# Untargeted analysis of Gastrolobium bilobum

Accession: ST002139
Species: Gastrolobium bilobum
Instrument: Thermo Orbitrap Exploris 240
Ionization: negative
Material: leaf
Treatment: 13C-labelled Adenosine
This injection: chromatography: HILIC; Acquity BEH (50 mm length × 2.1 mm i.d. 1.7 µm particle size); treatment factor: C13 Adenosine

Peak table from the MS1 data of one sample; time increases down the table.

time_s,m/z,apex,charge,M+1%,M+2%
1,227.061,5.7e4,-,-,-
2,312.172,5.0e4,-,-,-
2,212.911,5.6e4,-,-,-
2,50.520,5.9e4,-,-,-
3,226.909,5.1e4,-,-,-
3,231.917,5.1e4,-,-,-
3,203.075,1.6e5,-,-,-
6,119.947,6.5e4,-,-,-
7,68.996,7.5e4,-,-,-
8,93.008,4.1e5,-,-,-
8,153.869,6.4e4,-,-,-
8,197.808,1.4e5,-,-,-
8,195.811,9.9e4,-,-,-
8,320.997,9.4e4,-,-,-
8,199.805,8.5e4,-,-,-
9,226.979,9.2e4,-,-,-
9,325.862,7.5e4,-,-,-
9,342.877,7.0e4,-,-,-
9,209.834,6.7e4,-,-,-
9,340.836,6.2e4,-,-,-
9,205.840,1.6e5,-,-,-
9,326.903,1.5e5,-,-,-
9,207.837,1.5e5,-,-,-
9,336.859,1.3e5,-,-,-
9,331.933,8.1e4,-,-,-
9,264.935,6.2e4,-,-,-
9,129.936,4.3e5,-,-,-
9,98.949,2.7e5,-,-,-
9,248.960,1.3e5,-,-,-
9,572.431,1.1e5,-,-,-
9,147.947,6.9e4,-,-,-
9,101.941,6.4e4,-,-,-
9,593.123,6.3e4,-,-,-
9,148.953,6.1e4,-,-,-
9,171.932,5.6e4,-,-,-
9,683.172,5.2e4,-,-,-
9,586.374,2.9e5,-,-,-
9,335.891,2.7e5,1,14,-
9,543.442,2.6e5,1,38,-
9,285.909,1.9e5,-,-,-
9,180.973,1.7e5,-,-,-
9,189.932,1.5e5,-,-,-
9,174.926,1.0e5,-,-,-
9,619.372,1.0e5,1,45,-
9,573.435,7.4e4,-,-,-
9,385.873,7.2e4,-,-,-
9,281.950,6.9e4,-,-,-
9,313.079,6.5e4,-,-,-
9,165.041,5.0e4,-,-,-
9,129.976,4.8e5,-,-,-
9,545.299,2.6e5,1,34,-
9,553.289,2.4e5,1,48,-
9,223.909,1.4e5,-,-,-
9,599.381,1.4e5,-,-,-
9,142.929,1.4e5,-,-,-
9,177.903,1.3e5,-,-,-
9,218.963,1.1e5,-,-,-
9,601.361,1.1e5,-,-,-
9,113.989,1.0e5,-,-,-
9,172.958,1.0e5,-,-,-
9,461.116,7.2e4,-,-,-
9,681.296,6.1e4,-,-,-
9,489.396,2.5e5,1,38,-
9,220.147,2.1e5,-,-,-
9,273.891,2.1e5,-,-,-
9,171.947,1.9e5,-,-,-
9,339.233,1.7e5,-,-,-
9,602.368,1.6e5,-,-,-
9,467.251,1.1e5,1,38,-
9,367.907,9.1e4,-,-,-
9,479.375,8.7e4,-,-,-
9,241.049,8.7e4,-,-,-
9,635.367,8.4e4,-,-,-
9,88.004,6.2e4,-,-,-
9,507.369,5.4e4,-,-,-
9,276.160,5.3e4,-,-,-
9,306.110,5.0e4,-,-,-
10,194.906,5.6e5,-,-,-
10,630.387,1.1e5,-,-,-
10,191.056,1.0e5,-,-,-
10,195.906,9.2e4,-,-,-
10,523.279,8.2e4,1,46,-
10,248.953,8.1e4,-,-,-
10,305.016,7.7e4,-,-,-
10,186.934,6.3e4,-,-,-
10,363.200,5.7e4,-,-,-
10,353.215,4.9e4,-,-,-
10,299.919,4.6e5,1,12,-
10,489.277,4.3e5,1,37,89
10,564.344,2.2e5,1,37,-
10,495.369,1.6e5,-,-,-
10,277.908,1.5e5,-,-,-
10,68.996,1.5e5,-,-,-
10,98.939,1.3e5,-,-,-
10,148.054,1.2e5,-,-,-
10,148.050,8.5e4,-,-,-
10,87.009,7.9e4,-,-,-
10,368.193,7.8e4,-,-,-
10,540.271,7.2e4,-,-,-
10,509.299,7.1e4,-,-,-
